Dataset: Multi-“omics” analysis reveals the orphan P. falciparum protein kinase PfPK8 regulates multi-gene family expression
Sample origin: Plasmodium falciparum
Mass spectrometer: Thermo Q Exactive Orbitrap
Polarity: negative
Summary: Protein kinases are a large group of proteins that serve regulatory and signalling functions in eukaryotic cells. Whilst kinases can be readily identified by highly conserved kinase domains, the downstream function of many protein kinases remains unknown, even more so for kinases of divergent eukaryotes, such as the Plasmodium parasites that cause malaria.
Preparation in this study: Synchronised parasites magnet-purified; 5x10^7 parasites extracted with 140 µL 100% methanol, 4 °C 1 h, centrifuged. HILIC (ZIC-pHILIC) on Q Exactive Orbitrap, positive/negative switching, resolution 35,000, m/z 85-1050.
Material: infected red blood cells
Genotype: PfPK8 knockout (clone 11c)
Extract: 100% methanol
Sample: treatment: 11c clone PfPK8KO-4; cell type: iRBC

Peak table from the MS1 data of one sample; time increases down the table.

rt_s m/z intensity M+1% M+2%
926 549.305 3.1e5 27 -
926 252.039 2.1e5 - -
926 280.036 1.8e5 - -
926 775.473 1.7e5 40 -
926 307.047 1.3e5 - -
926 136.962 8.0e4 - -
926 136.950 7.7e4 - -
926 308.057 7.5e4 - -
926 180.952 7.2e4 - -
926 331.055 7.1e4 - -
926 469.195 6.4e4 - -
926 336.888 6.2e4 - -
926 388.076 5.0e4 - -
926 279.049 4.7e4 - -
927 254.913 3.8e5 - -
927 228.063 2.3e5 - -
927 174.947 1.7e5 - -
927 404.053 1.5e5 - -
927 475.989 1.4e5 - -
927 198.918 1.2e5 - -
927 112.979 1.1e5 - -
927 532.839 1.1e5 - -
927 232.902 8.8e4 - -
927 378.013 8.4e4 - -
927 434.865 7.2e4 - -
927 152.986 7.2e4 - -
927 634.058 7.1e4 - -
927 873.452 6.1e4 - -
927 647.283 5.7e4 - -
927 317.040 5.6e4 - -
927 268.983 5.3e4 - -
928 236.903 1.3e5 - -
928 330.880 9.8e4 - -
928 573.966 9.3e4 - -
928 442.027 8.6e4 - -
928 314.958 8.2e4 - -
928 732.037 8.1e4 - -
928 630.818 7.1e4 - -
928 352.890 7.0e4 - -
928 671.943 6.6e4 - -
928 534.804 6.3e4 - -
928 127.897 5.2e4 - -
928 504.012 4.8e4 - -
928 646.789 4.7e4 - -
929 334.880 3.2e5 - -
929 424.966 1.8e5 - -
929 428.856 1.7e5 - -
929 432.857 9.9e4 - -
929 540.005 5.3e4 - -
929 120.067 5.1e4 - -
929 632.783 5.1e4 - -
930 510.859 4.5e5 - -
930 608.835 2.8e5 - -
930 706.812 1.7e5 - -
930 526.832 1.3e5 - -
930 624.805 1.2e5 - -
930 311.168 6.9e4 - -
930 722.785 5.3e4 - -
931 435.119 1.2e5 - -
931 804.788 1.1e5 - -
931 703.934 1.0e5 - -
931 1000.742 8.1e4 - -
931 194.996 6.7e4 - -
931 820.324 6.4e4 - -
932 514.824 1.3e5 - -
932 605.957 1.2e5 - -
932 325.184 6.0e4 - -
933 507.979 1.5e5 - -
933 513.824 1.2e5 - -
933 474.185 9.8e4 - -
933 806.756 8.2e4 - -
934 176.952 4.5e5 - -
934 133.025 4.3e5 - -
934 791.321 3.5e5 - -
934 233.155 1.6e5 - -
934 416.846 1.3e5 - -
934 480.982 1.2e5 - -
935 840.310 3.9e5 - -
935 312.025 2.8e5 - -
935 938.287 1.9e5 - -
935 742.334 1.8e5 - -
935 210.962 1.6e5 - -
935 610.989 1.5e5 - -
935 588.859 1.5e5 - -
935 708.964 1.4e5 - -
935 612.801 1.2e5 - -
935 806.941 1.1e5 - -
935 132.997 6.6e4 - -
935 902.766 5.0e4 - -
936 880.785 4.2e5 - -
936 889.298 3.4e5 - -
936 513.012 2.8e5 - -
936 490.881 2.4e5 - -
936 978.762 2.3e5 - -
936 316.869 1.9e5 - -
936 794.875 1.7e5 - -
936 696.899 1.4e5 - -
936 990.829 1.3e5 - -
936 987.277 1.3e5 - -
936 615.975 1.2e5 - -
936 1076.740 1.2e5 - -
937 843.863 1.8e5 - -
937 298.858 1.2e5 - -
937 517.999 1.2e5 - -
937 884.317 5.9e4 - -
938 237.091 4.3e5 - -
938 176.916 2.9e5 - -
938 745.886 1.8e5 - -
938 185.112 1.4e5 - -
938 941.843 1.3e5 - -
938 892.851 1.2e5 - -
938 415.846 9.8e4 - -
938 390.927 6.5e4 - -
938 488.847 6.2e4 - -
939 292.889 4.7e5 - -
939 292.951 3.2e5 - -
939 202.012 1.5e5 - -
939 176.961 1.4e5 - -
939 142.975 1.2e5 - -
939 933.307 1.1e5 - -
939 166.975 9.3e4 - -
939 853.317 2.7e5 - -
939 902.307 1.8e5 - -
939 755.342 1.8e5 - -
939 358.125 1.3e5 - -
939 473.189 1.0e5 - -
939 1000.279 8.3e4 - -
940 804.329 2.8e5 - -
940 1021.803 2.1e5 - -
940 112.994 1.5e5 - -
940 360.141 1.5e5 - -
940 951.296 9.2e4 - -
940 250.145 5.0e4 - -
941 923.827 4.1e5 - -
941 133.004 3.7e5 - -
941 133.023 2.5e5 - -
941 776.863 2.3e5 - -
941 874.838 2.0e5 - -
941 390.847 1.3e5 - -
941 972.818 1.3e5 - -
941 1119.779 1.2e5 - -
941 158.527 8.5e4 - -
941 330.879 7.2e4 - -
942 356.999 2.7e5 - -
942 700.406 2.0e5 - -
942 945.347 1.8e5 - -
942 994.337 1.6e5 - -
942 307.115 1.3e5 - -
942 678.886 1.2e5 - -
942 454.977 9.9e4 - -
942 159.066 7.4e4 - -
942 131.035 6.7e4 - -
943 798.384 2.6e5 - -
943 847.372 2.2e5 - -
943 896.361 1.9e5 - -
943 1162.823 1.1e5 - -
943 653.842 6.4e4 - -
943 432.856 5.3e4 - -
944 966.870 3.2e5 - -
944 140.022 2.9e5 - -
944 749.394 2.2e5 - -
944 819.905 2.2e5 - -
944 1064.845 2.0e5 - -
944 917.881 1.5e5 - -
944 929.855 7.4e4 - -
944 810.361 6.8e4 - -
944 651.417 6.5e4 - -
944 928.872 6.3e4 - -
944 760.384 5.5e4 - -
945 868.892 4.7e5 - -
945 219.978 3.6e5 - -
945 1009.912 2.6e5 - -
945 721.927 2.2e5 - -
945 939.402 2.2e5 - -
945 1107.888 2.1e5 - -
945 988.391 1.9e5 - -
945 1037.380 1.7e5 - -
945 219.175 1.1e5 - -
945 1205.864 1.0e5 - -
945 1058.898 9.6e4 - -
945 416.190 9.6e4 - -
945 239.993 9.5e4 - -
945 555.864 9.3e4 - -
945 712.378 8.6e4 - -
945 880.869 6.2e4 - -
945 193.051 5.0e4 - -
945 269.248 4.8e4 - -
946 890.413 1.8e5 - -
946 960.923 1.4e5 - -
947 841.425 2.1e5 - -
947 1150.929 1.0e5 - -
947 141.009 9.1e4 - -
947 246.146 8.8e4 - -
947 933.456 7.5e4 - -
947 1199.919 6.2e4 - -
947 711.397 5.6e4 - -
947 1003.963 5.6e4 - -
947 901.403 5.3e4 - -
948 140.000 4.2e5 - -
948 476.984 3.0e5 - -
